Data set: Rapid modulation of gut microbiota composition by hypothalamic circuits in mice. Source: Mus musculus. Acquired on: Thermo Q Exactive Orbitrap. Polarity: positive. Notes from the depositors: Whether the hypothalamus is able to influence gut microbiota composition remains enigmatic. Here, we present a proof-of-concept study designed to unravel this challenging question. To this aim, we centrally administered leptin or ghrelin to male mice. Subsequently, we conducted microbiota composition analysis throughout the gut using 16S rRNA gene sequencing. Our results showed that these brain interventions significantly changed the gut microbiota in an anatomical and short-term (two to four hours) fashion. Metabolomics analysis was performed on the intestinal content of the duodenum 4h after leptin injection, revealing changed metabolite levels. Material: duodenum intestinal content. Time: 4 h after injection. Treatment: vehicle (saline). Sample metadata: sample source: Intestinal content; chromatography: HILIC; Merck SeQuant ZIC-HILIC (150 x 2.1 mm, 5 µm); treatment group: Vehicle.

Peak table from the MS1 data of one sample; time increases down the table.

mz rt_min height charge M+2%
329.3240 4.59 3.5e4 - -
100.0756 4.65 1.3e6 - -
766.5586 4.65 1.1e6 1 14
146.9802 4.65 9.9e5 - -
74.0964 4.65 9.8e5 - -
116.0705 4.65 9.6e5 - -
652.3372 4.65 5.9e5 1 -
118.0861 4.65 5.3e5 1 -
764.5434 4.65 4.8e5 1 -
885.5694 4.65 2.7e5 1 -
792.5758 4.65 2.7e5 1 -
387.2233 4.65 2.4e5 1 -
150.0583 4.65 1.7e5 - -
494.3479 4.65 1.2e5 - -
79.9898 4.65 1.2e5 - -
794.5891 4.65 1.2e5 - -
60.0810 4.65 1.2e5 - -
476.2169 4.65 1.1e5 - -
292.0957 4.65 9.2e4 - -
96.0574 4.65 8.5e4 - -
158.1537 4.65 8.1e4 - -
283.2487 4.65 8.1e4 - -
386.3626 4.65 6.9e4 - -
123.0853 4.65 6.8e4 - -
310.1644 4.65 5.8e4 - -
168.0766 4.65 4.2e4 - -
238.1434 4.65 3.6e4 - -
88.0392 4.70 6.9e5 - -
276.1010 4.70 1.4e5 - -
566.2275 4.70 9.2e4 - -
577.5187 4.70 7.9e4 - -
144.0654 4.70 7.9e4 - -
552.2074 4.70 7.5e4 - -
401.2392 4.70 5.8e4 - -
749.5306 4.70 5.3e4 - -
854.4416 4.70 5.2e4 - -
372.2852 4.70 4.6e4 - -
360.1650 4.70 4.5e4 - -
114.0621 4.70 3.6e4 - -
69.0448 4.70 3.4e4 - -
88.0756 4.75 3.9e5 - -
259.2013 4.75 1.9e5 1 -
150.0774 4.75 1.7e5 - -
267.0973 4.75 1.4e5 - -
478.4253 4.75 5.7e4 1 -
513.2666 4.75 5.0e4 - -
168.1230 4.75 4.6e4 - -
600.3385 4.75 3.6e4 - -
528.2805 4.75 3.4e4 - -
73.0761 4.75 3.2e4 - -
132.1018 4.81 1.3e6 - -
130.0499 4.81 8.0e5 - -
172.0603 4.81 2.1e5 - -
156.1383 4.81 1.9e5 - -
141.1134 4.81 1.5e5 - -
84.0443 4.81 1.1e5 - -
171.0763 4.81 1.1e5 - -
129.0657 4.81 8.9e4 - -
340.1248 4.81 8.0e4 - -
313.1177 4.81 5.5e4 - -
117.0738 4.81 5.3e4 - -
211.0688 4.81 4.9e4 - -
390.3209 4.81 4.6e4 - -
127.0865 4.81 4.5e4 - -
589.3513 4.81 4.3e4 - -
727.3798 4.81 3.6e4 - -
143.0814 4.81 3.6e4 - -
358.3310 4.86 7.0e5 1 -
273.1231 4.86 1.6e5 - -
526.2645 4.86 1.1e5 1 -
174.1851 4.86 1.0e5 - -
124.0757 4.86 9.8e4 - -
140.1069 4.86 4.9e4 - -
95.0636 4.86 4.5e4 - -
314.3413 4.86 4.5e4 - -
492.2123 4.86 3.8e4 - -
718.5366 4.86 3.3e4 - -
180.1018 4.92 1.4e6 1 -
220.1000 4.92 4.3e5 1 -
247.1286 4.92 2.6e5 - -
120.0807 4.92 2.5e5 - -
498.3242 4.92 2.0e5 1 -
229.1181 4.92 1.7e5 - -
205.0970 4.92 1.7e5 - -
176.1644 4.92 1.5e5 - -
168.0654 4.92 1.4e5 - -
432.3832 4.92 1.2e5 1 -
450.3937 4.92 1.2e5 - -
520.2727 4.92 8.7e4 - -
503.2456 4.92 8.3e4 1 -
150.0550 4.92 4.1e4 - -
430.2294 4.92 3.8e4 - -
187.1076 4.92 3.7e4 - -
146.9802 4.98 1.2e6 - -
138.0913 4.98 5.0e5 1 -
206.0844 4.98 4.8e5 1 -
214.1800 4.98 4.6e5 1 -
512.4673 4.98 4.0e5 - -
194.1539 4.98 3.7e5 1 -
286.2373 4.98 2.3e5 1 -
300.3257 4.98 1.6e5 1 -
274.1393 4.98 8.7e4 - -
130.0611 4.98 8.4e4 - -
192.1382 4.98 7.6e4 - -
100.0392 4.98 7.3e4 - -
409.2441 4.98 6.6e4 - -
224.1072 4.98 6.2e4 - -
210.0914 4.98 5.9e4 - -
223.1440 4.98 5.2e4 - -
184.0604 4.98 5.1e4 - -
543.3136 4.98 4.3e4 - -
132.0767 4.98 4.2e4 - -
171.1207 4.98 4.2e4 - -
371.2284 4.98 4.1e4 - -
131.0161 4.98 3.7e4 - -
208.1695 4.98 3.6e4 - -
408.2741 4.98 3.4e4 - -
128.0705 4.98 3.3e4 - -
100.0756 5.03 1.3e6 - -
484.4357 5.03 4.1e5 - -
166.1225 5.03 3.3e5 1 -
176.1181 5.03 2.0e5 - -
243.1700 5.03 1.5e5 - -
81.0478 5.03 9.1e4 - -
272.2945 5.03 8.4e4 - -
333.2167 5.03 6.4e4 - -
244.2269 5.03 6.1e4 - -
284.1486 5.03 4.2e4 - -
293.1856 5.03 3.3e4 - -
456.4053 5.08 1.6e6 1 -
472.3416 5.08 7.4e5 - -
113.0344 5.08 3.4e5 - -
514.2828 5.08 3.2e5 1 -
83.0809 5.08 2.8e5 - -
180.1381 5.08 2.6e5 - -
275.1233 5.08 1.7e5 - -
293.1127 5.08 1.6e5 - -
146.1538 5.08 1.2e5 - -
190.1072 5.08 1.1e5 - -
128.0276 5.08 8.7e4 - -
466.3159 5.08 7.5e4 - -
794.4207 5.08 5.6e4 - -
450.3577 5.14 1.3e6 1 -
446.3258 5.14 1.2e6 - -
154.0439 5.14 1.0e6 - -
286.3100 5.14 9.3e5 1 -
442.3884 5.14 6.8e5 - -
245.0764 5.14 5.7e5 - -
440.3723 5.14 2.9e5 - -
777.3941 5.14 2.6e5 1 -
185.1072 5.14 2.6e5 - -
154.0376 5.14 2.0e5 - -
588.3736 5.14 1.7e5 - -
285.2896 5.14 9.5e4 - -
144.1382 5.14 8.7e4 - -
541.1958 5.14 6.8e4 - -
95.0571 5.14 6.1e4 - -
438.3569 5.14 5.5e4 - -
239.1485 5.14 4.8e4 - -
71.0604 5.14 4.2e4 - -
306.2787 5.14 3.6e4 - -
84.0573 5.19 7.5e5 - -
412.3415 5.19 7.4e5 1 -
685.3582 5.19 6.3e5 1 -
108.0681 5.19 6.2e5 - -
414.3213 5.19 4.8e5 - -
67.0418 5.19 3.8e5 - -
83.0399 5.19 3.2e5 - -
668.3312 5.19 3.2e5 1 -
83.0802 5.19 2.6e5 - -
110.0348 5.19 1.7e5 - -
277.1541 5.19 1.7e5 - -
131.1623 5.19 1.6e5 - -
164.1068 5.19 1.5e5 - -
139.0613 5.19 1.4e5 - -
92.0023 5.19 1.3e5 - -
83.0551 5.19 9.0e4 - -
267.1718 5.19 7.8e4 - -
257.1128 5.19 7.1e4 - -
522.1968 5.19 5.9e4 - -
80.0368 5.19 5.6e4 - -
83.0714 5.19 5.5e4 - -
147.0949 5.19 4.5e4 - -
156.0720 5.19 3.5e4 - -
410.2893 5.25 8.1e5 1 -
85.0274 5.25 6.9e5 - -
196.1695 5.25 5.9e5 1 -
420.3100 5.25 5.1e5 - -
60.0446 5.25 4.0e5 - -
85.0257 5.25 2.7e5 - -
434.2029 5.25 2.0e5 - -
104.1069 5.25 1.4e5 - -
151.1229 5.25 1.3e5 - -
81.0421 5.25 1.2e5 - -
344.2273 5.25 1.1e5 - -
85.0242 5.25 9.5e4 - -
210.1236 5.25 8.5e4 - -
294.2271 5.25 7.8e4 - -
298.3102 5.25 7.5e4 - -
284.2945 5.25 7.3e4 - -
